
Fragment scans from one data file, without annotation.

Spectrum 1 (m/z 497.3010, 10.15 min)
Mass: 147.079,165.090,175.076,176.081,177.089,181.087,189.083,190.096,191.099,192.102,203.102,205.109,206.109,215.107,217.122,224.122,225.128,230.122,232.136,233.125,241.141,244.143,246.151,258.150,259.172,272.168,274.182,275.187,300.198,450.265,451.268,468.275,469.279,479.292,480.293,497.302
Int.: 11,6,17,24,11,25,10,82,31,15,7,54,10,7,7,8,6,8,8,30,10,17,27,8,15,27,66,14,7,19,6,36,11,18,6,100
